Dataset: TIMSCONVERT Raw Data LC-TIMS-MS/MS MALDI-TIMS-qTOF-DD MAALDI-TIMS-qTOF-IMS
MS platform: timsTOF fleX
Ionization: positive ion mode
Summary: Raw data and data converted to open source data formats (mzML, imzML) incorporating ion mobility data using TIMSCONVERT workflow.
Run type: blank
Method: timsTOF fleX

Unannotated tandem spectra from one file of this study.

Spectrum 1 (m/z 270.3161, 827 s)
270.319,100
270.317,42
186.226,1
186.224,3
186.222,1

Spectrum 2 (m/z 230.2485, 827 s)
230.258,18
230.256,37
230.253,74
230.251,100
230.248,33
230.246,13
229.271,9

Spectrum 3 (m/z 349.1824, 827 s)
349.186,100
349.183,63
349.181,23
338.919,6
317.124,5
283.019,3
277.074,4
265.073,5
261.136,5
219.903,2
210.013,4
196.985,4
178.014,7
152.994,7
119.009,7
96.923,8

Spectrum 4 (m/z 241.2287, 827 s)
241.227,100
198.224,80
198.222,73

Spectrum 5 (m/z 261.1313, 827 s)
261.133,100
261.131,19
156.082,6

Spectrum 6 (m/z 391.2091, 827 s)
391.214,100
391.210,47
391.207,38
344.149,7
323.050,8
309.091,7
306.958,6
288.125,6
271.117,6
255.061,5
239.128,6
217.049,8
190.045,7
179.057,14
98.064,8

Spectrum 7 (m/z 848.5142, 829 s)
848.523,30
848.519,100
848.514,84
848.510,28
846.481,9
846.393,4
832.484,8
831.499,28
767.426,9
413.113,13
384.219,26
265.171,18
147.084,33
133.091,21
132.989,20
131.082,21
121.066,23
106.075,24
106.074,17
105.072,98
105.070,99

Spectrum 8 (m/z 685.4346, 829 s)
685.439,100
685.435,92
667.474,2
441.326,2

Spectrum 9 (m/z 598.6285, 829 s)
599.041,2
598.662,10
598.639,55
598.635,46
598.631,100
598.628,84

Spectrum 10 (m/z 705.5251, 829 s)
705.526,100
705.517,30
703.567,20
703.512,40
703.026,8
687.584,19
637.469,4
569.377,17
530.487,9
437.282,4
137.132,28
102.130,14

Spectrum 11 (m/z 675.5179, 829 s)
675.525,100
675.521,36
675.517,52
675.509,52
609.526,9
541.426,22
509.459,17
394.270,18
225.219,13
200.241,15

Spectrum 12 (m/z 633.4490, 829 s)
633.457,100
633.453,24
633.449,45
631.601,26
631.387,39
599.382,14
573.400,32
565.350,7
549.027,31
537.975,18
469.351,42
463.219,36
201.089,50
151.113,14
147.080,50
145.998,6
121.068,33
118.124,61
103.038,65

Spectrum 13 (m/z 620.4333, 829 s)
620.436,100
613.222,22
604.406,8
603.420,25
577.240,14
542.349,40
201.002,36
147.082,27
136.094,4
133.087,33
103.055,16
97.101,30

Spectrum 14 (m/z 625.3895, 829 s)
625.397,100
623.427,7
623.387,6
623.356,3
623.316,5
569.272,4
540.110,1
529.094,8
499.114,3
256.967,8
154.063,2
142.061,7
141.053,6

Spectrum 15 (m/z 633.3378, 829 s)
633.346,100
633.342,44
633.338,29
633.334,26
631.407,1
631.304,7
616.372,3
587.349,5
551.158,1
311.164,7
186.092,9
156.084,9
141.053,7
139.076,9
127.039,7
126.063,11
112.049,10

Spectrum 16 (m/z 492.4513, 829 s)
492.447,100
490.439,10
490.397,15
463.464,13
426.138,3
425.147,10
282.278,17
225.198,14
211.187,18
211.180,20
198.151,13
153.874,5
109.101,17

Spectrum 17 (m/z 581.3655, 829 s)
581.370,100
581.367,85
581.363,26
579.402,8
579.368,6
579.334,9
455.126,4
153.056,4
105.072,5
105.070,5

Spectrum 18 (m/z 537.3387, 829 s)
537.345,49
537.341,54
537.337,100
535.379,11
471.185,8
200.102,10
199.097,5
158.967,4
155.072,8

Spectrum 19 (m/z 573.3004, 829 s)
573.306,100
573.302,16
573.298,79
573.294,19
571.317,4
507.317,8
438.214,6
427.170,10
200.102,5
195.069,10
186.094,15
174.014,13
127.039,9
125.077,14

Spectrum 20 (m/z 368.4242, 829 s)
368.432,13
368.429,100
368.426,63
368.423,15
368.393,3

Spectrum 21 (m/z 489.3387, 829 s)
489.345,100
489.341,97
489.338,28
487.361,5
487.358,4
442.167,4
420.008,6
403.194,4
210.054,2

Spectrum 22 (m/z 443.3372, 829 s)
443.344,48
443.340,22
443.337,57
443.334,100
400.267,1
399.259,7
399.256,12
399.253,14
399.250,15
385.204,5
330.285,4
315.180,4
299.162,4
257.069,5
217.084,6
199.080,4
165.135,4
130.159,4
121.068,5
121.066,4
101.096,5
101.095,4

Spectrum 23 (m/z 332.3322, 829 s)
332.336,100
332.333,59
332.330,13
242.283,6
241.276,3
241.273,5
240.275,2
240.270,6
120.087,8
119.088,5
119.087,7
119.085,2
119.050,1
117.072,11

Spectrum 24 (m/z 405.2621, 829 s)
405.265,100
405.262,78
405.259,15
364.074,2
142.940,5
142.064,5
127.041,5

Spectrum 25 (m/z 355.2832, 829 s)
355.287,37
355.284,44
355.281,100
266.289,3
225.200,13
214.229,8

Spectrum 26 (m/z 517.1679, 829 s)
517.174,54
515.203,27
506.983,22
481.878,20
461.955,27
406.825,20
339.027,16
318.889,4
315.003,9
315.001,4
295.926,11
281.000,24
243.944,73
226.961,24
226.954,100
141.989,39
135.004,8
132.990,9
107.970,74
107.968,51

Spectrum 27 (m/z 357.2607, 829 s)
357.265,75
357.262,100
299.200,2
273.151,4
243.098,3

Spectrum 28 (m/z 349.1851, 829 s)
349.189,48
349.186,100
349.183,58
349.181,21
347.208,3
347.140,4
347.134,2
345.200,1
269.022,3
244.134,2
216.925,8
212.954,2
211.029,2
162.016,4
153.994,4
130.013,1
126.975,4
103.014,3

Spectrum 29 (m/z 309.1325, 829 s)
309.135,75
309.133,100
309.130,26
243.064,5
204.101,4

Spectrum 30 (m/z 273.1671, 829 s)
273.172,38
273.169,100
273.166,17
273.065,1

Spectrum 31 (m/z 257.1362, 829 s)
257.140,100
257.137,82
184.951,12
172.114,15
160.041,2
126.977,11

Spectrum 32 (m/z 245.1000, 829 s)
245.103,100
245.100,19
215.095,12
172.008,15

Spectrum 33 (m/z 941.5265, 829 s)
941.538,100
941.533,43
941.528,73
941.518,35
939.541,19
939.429,24
733.283,4
729.453,4
687.443,28
494.472,15
461.266,4

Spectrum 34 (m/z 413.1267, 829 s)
413.132,94
413.129,100
413.126,87
413.122,43
411.153,17
383.120,25
381.130,30
344.903,24
259.922,23
243.944,77
218.925,14
216.925,32
184.982,50
173.046,35
158.965,13
154.972,32
113.023,36
107.970,34
107.965,47

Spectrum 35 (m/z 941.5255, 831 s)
941.533,100
941.518,68
939.575,14
939.517,15
939.483,6
939.391,12
881.329,9
714.233,3
604.142,11
547.251,19

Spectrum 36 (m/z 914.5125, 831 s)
914.517,100
912.492,20
911.786,19
879.322,12
430.911,25
294.138,23
199.142,30

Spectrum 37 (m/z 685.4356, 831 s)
685.439,100
685.431,35
671.592,5
270.322,10

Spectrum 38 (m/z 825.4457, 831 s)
825.454,100
825.450,68
825.445,38
823.526,10
707.429,11
567.557,14
519.477,10
425.252,13
329.191,16
228.134,13
184.108,10
135.091,15
112.052,17
107.967,18
106.072,6

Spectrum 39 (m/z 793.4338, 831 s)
793.440,100
791.416,13
725.464,7
579.227,11
522.156,5
501.320,4

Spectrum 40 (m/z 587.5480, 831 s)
587.548,100
411.714,2
131.163,13
130.161,28
